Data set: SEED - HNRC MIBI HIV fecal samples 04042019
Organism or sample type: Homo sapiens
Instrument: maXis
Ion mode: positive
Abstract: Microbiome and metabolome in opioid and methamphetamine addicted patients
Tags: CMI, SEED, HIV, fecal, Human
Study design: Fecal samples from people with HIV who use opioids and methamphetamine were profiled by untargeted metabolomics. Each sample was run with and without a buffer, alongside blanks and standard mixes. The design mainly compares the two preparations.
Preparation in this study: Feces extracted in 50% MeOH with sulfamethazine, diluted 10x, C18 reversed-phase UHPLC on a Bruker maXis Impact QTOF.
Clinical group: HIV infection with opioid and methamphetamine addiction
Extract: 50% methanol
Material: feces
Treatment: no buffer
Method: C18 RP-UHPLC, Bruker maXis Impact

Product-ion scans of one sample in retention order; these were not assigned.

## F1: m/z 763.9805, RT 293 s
|m/z|Int.|
|:---|:---|
|73.033|7|
|80.059|9|
|87.049|12|
|89.065|57|
|102.073|26|
|124.087|30|
|131.077|7|
|133.093|100|
|134.096|6|
|144.085|13|
|146.102|20|
|155.107|13|
|166.099|13|
|168.116|8|
|175.105|6|
|177.122|48|
|188.113|7|
|221.150|12|

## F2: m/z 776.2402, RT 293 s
|m/z|Int.|
|:---|:---|
|73.032|10|
|80.058|9|
|87.048|14|
|89.064|56|
|102.072|26|
|117.096|8|
|124.086|30|
|131.075|7|
|133.091|100|
|134.095|6|
|144.083|16|
|146.100|19|
|155.105|12|
|166.096|14|
|168.114|7|
|177.119|50|
|188.110|9|
|221.146|12|

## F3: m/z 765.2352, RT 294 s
|m/z|Int.|
|:---|:---|
|73.032|9|
|80.058|10|
|87.048|15|
|89.064|62|
|102.072|30|
|117.096|8|
|124.086|36|
|131.075|8|
|133.091|100|
|134.095|6|
|144.083|15|
|146.100|19|
|155.105|12|
|166.096|11|
|168.113|8|
|177.119|47|
|188.111|8|
|221.146|12|

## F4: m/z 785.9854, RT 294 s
|m/z|Int.|
|:---|:---|
|73.032|8|
|80.058|9|
|87.048|13|
|89.064|56|
|102.072|25|
|117.096|8|
|124.086|32|
|131.075|8|
|133.091|100|
|134.095|7|
|144.083|16|
|146.100|20|
|155.105|15|
|166.097|13|
|168.113|7|
|177.119|53|
|188.111|10|
|221.146|14|

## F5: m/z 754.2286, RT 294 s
|m/z|Int.|
|:---|:---|
|73.032|13|
|80.058|14|
|87.048|18|
|89.064|71|
|102.072|35|
|124.086|41|
|131.076|8|
|133.091|100|
|134.096|9|
|144.083|9|
|146.099|28|
|155.105|19|
|166.097|13|
|168.114|11|
|175.103|8|
|177.119|44|
|188.110|8|
|221.148|11|

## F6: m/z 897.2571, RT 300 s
|m/z|Int.|
|:---|:---|
|80.053|8|
|87.042|11|
|89.058|52|
|102.065|22|
|117.088|9|
|124.078|26|
|131.067|7|
|133.083|100|
|144.074|17|
|146.090|15|
|155.095|11|
|166.086|15|
|168.102|8|
|175.091|8|
|177.107|50|
|188.098|9|
|199.120|6|
|221.131|13|

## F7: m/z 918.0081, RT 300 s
|m/z|Int.|
|:---|:---|
|87.042|13|
|89.058|49|
|102.065|18|
|117.088|7|
|124.078|26|
|131.067|10|
|133.083|100|
|134.086|7|
|144.073|17|
|146.090|18|
|155.095|10|
|166.086|16|
|168.103|8|
|175.091|9|
|177.107|54|
|188.098|10|
|210.110|8|
|221.132|16|

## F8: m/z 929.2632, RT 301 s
|m/z|Int.|
|:---|:---|
|87.043|12|
|89.058|49|
|102.065|15|
|117.088|9|
|124.078|24|
|131.067|8|
|133.083|100|
|144.073|19|
|146.090|18|
|155.095|12|
|166.086|20|
|168.103|9|
|175.091|8|
|177.108|58|
|188.098|13|
|210.110|10|
|221.132|16|
|232.123|8|

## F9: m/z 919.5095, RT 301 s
|m/z|Int.|
|:---|:---|
|87.042|12|
|89.058|57|
|102.065|20|
|117.088|9|
|124.078|25|
|131.067|10|
|133.083|100|
|144.073|17|
|146.090|18|
|155.095|11|
|166.085|20|
|168.102|9|
|175.090|8|
|177.107|54|
|188.098|12|
|210.111|8|
|221.132|17|
|232.123|7|

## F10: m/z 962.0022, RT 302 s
|m/z|Int.|
|:---|:---|
|87.040|11|
|89.055|50|
|102.062|11|
|117.084|9|
|124.074|17|
|131.063|9|
|133.079|100|
|144.069|32|
|146.086|12|
|155.091|8|
|166.081|32|
|175.086|8|
|177.102|56|
|188.093|20|
|210.105|14|
|221.125|19|
|232.116|12|
|254.128|9|

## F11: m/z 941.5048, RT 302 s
|m/z|Int.|
|:---|:---|
|87.040|13|
|89.055|50|
|102.062|18|
|117.085|8|
|124.074|24|
|131.063|9|
|133.079|100|
|144.069|20|
|146.085|17|
|155.091|12|
|166.081|19|
|168.098|9|
|175.086|8|
|177.102|52|
|188.092|14|
|210.104|9|
|221.126|17|
|232.117|7|

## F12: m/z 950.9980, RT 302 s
|m/z|Int.|
|:---|:---|
|87.040|14|
|89.055|51|
|102.063|14|
|117.085|8|
|124.073|20|
|131.063|9|
|133.079|100|
|134.082|7|
|144.069|19|
|146.086|16|
|155.091|14|
|166.081|17|
|168.098|9|
|175.086|8|
|177.102|54|
|188.093|11|
|210.105|9|
|221.126|17|

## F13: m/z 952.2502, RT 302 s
|m/z|Int.|
|:---|:---|
|87.040|13|
|89.055|48|
|102.062|17|
|117.085|12|
|124.074|20|
|131.063|7|
|133.079|100|
|144.069|22|
|146.086|16|
|155.090|11|
|166.081|24|
|168.097|8|
|175.086|7|
|177.102|56|
|188.092|13|
|210.104|10|
|221.126|16|
|232.117|7|

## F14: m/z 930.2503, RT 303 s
|m/z|Int.|
|:---|:---|
|73.025|7|
|87.039|13|
|89.055|58|
|102.062|15|
|124.074|25|
|131.064|9|
|133.079|100|
|144.069|15|
|146.086|16|
|155.090|9|
|166.082|17|
|168.098|11|
|175.088|8|
|177.103|51|
|188.092|11|
|199.114|12|
|210.103|7|
|221.124|18|

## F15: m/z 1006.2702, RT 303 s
|m/z|Int.|
|:---|:---|
|87.039|12|
|89.054|51|
|117.084|9|
|124.074|10|
|133.078|100|
|144.068|36|
|146.085|12|
|155.090|7|
|159.091|7|
|166.080|32|
|175.085|8|
|177.101|55|
|188.092|26|
|210.103|15|
|221.125|18|
|232.114|12|
|254.127|9|
|1006.258|7|

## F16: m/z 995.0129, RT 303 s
|m/z|Int.|
|:---|:---|
|87.039|14|
|89.055|54|
|102.061|13|
|117.084|14|
|124.073|17|
|131.062|12|
|133.078|100|
|144.068|25|
|146.085|12|
|155.089|8|
|166.080|27|
|168.097|9|
|175.084|11|
|177.101|64|
|188.092|21|
|210.104|9|
|221.125|18|
|232.115|9|

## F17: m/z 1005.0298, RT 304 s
|m/z|Int.|
|:---|:---|
|87.040|14|
|89.055|50|
|102.062|9|
|113.053|7|
|117.085|9|
|124.073|17|
|131.062|11|
|133.078|100|
|144.068|26|
|146.085|16|
|155.089|10|
|166.080|25|
|175.085|11|
|177.101|55|
|188.092|16|
|210.103|13|
|221.124|17|
|232.114|9|

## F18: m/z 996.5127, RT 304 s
|m/z|Int.|
|:---|:---|
|87.039|13|
|89.055|43|
|102.062|13|
|117.084|10|
|124.073|17|
|131.063|8|
|133.078|100|
|134.082|9|
|144.068|22|
|146.085|13|
|155.089|9|
|166.079|25|
|177.102|48|
|188.092|12|
|210.102|8|
|221.122|11|
|232.114|9|
|996.501|18|

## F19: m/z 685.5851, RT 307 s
|m/z|Int.|
|:---|:---|
|73.031|18|
|80.057|13|
|87.047|19|
|89.062|79|
|102.070|41|
|117.094|6|
|124.084|36|
|131.073|8|
|133.089|100|
|144.080|23|
|146.097|21|
|155.103|7|
|166.094|14|
|168.111|7|
|177.116|51|
|188.107|9|
|210.121|6|
|221.142|11|

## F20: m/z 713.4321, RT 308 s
|m/z|Int.|
|:---|:---|
|80.056|14|
|87.046|19|
|89.062|46|
|102.070|33|
|117.093|6|
|124.084|33|
|131.073|6|
|133.089|100|
|134.092|8|
|144.080|26|
|146.099|17|
|155.103|12|
|166.094|18|
|168.109|6|
|177.116|50|
|188.108|10|
|210.118|9|
|221.142|14|

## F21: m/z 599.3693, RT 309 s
|m/z|Int.|
|:---|:---|
|73.031|11|
|80.057|14|
|87.047|14|
|89.062|75|
|102.070|37|
|124.083|27|
|131.072|10|
|133.089|100|
|144.080|42|
|146.097|19|
|166.094|38|
|168.110|13|
|177.115|54|
|188.108|22|
|210.121|14|
|221.141|17|
|232.134|12|
|525.297|11|

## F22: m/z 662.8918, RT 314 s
|m/z|Int.|
|:---|:---|
|73.031|21|
|89.060|65|
|102.068|22|
|124.082|46|
|133.087|100|
|144.079|28|
|146.095|18|
|155.102|13|
|166.092|33|
|168.110|10|
|175.096|12|
|177.114|65|
|178.116|10|
|188.100|10|
|210.123|10|
|221.139|17|
|232.132|10|
|658.370|9|

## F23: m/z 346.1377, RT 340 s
|m/z|Int.|
|:---|:---|
|136.922|100|
|138.918|6|
|154.934|44|
|172.944|17|
|190.955|4|
|261.175|5|
|305.110|8|
|323.121|5|
|341.130|6|

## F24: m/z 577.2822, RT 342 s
|m/z|Int.|
|:---|:---|
|142.940|22|
|311.127|100|
|312.131|16|
|313.125|6|

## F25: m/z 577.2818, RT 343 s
|m/z|Int.|
|:---|:---|
|142.940|23|
|311.128|100|
|312.130|15|
|313.126|4|

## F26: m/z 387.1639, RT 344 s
|m/z|Int.|
|:---|:---|
|136.923|100|
|154.933|37|
|172.945|15|
|192.882|5|
|305.111|22|
|323.120|22|
|341.132|20|

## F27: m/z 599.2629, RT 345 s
|m/z|Int.|
|:---|:---|
|142.940|21|
|311.127|100|
|312.131|15|
|313.123|9|
|599.267|6|

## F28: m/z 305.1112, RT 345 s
|m/z|Int.|
|:---|:---|
|136.923|100|
|138.921|5|
|154.934|67|
|172.944|12|
|190.952|7|

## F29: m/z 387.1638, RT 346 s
|m/z|Int.|
|:---|:---|
|136.923|100|
|138.921|5|
|154.933|46|
|172.944|21|
|192.881|5|
|305.109|22|
|323.121|19|
|341.132|17|

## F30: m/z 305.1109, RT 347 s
|m/z|Int.|
|:---|:---|
|136.923|100|
|138.919|9|
|154.933|34|
|172.944|14|
|225.152|6|
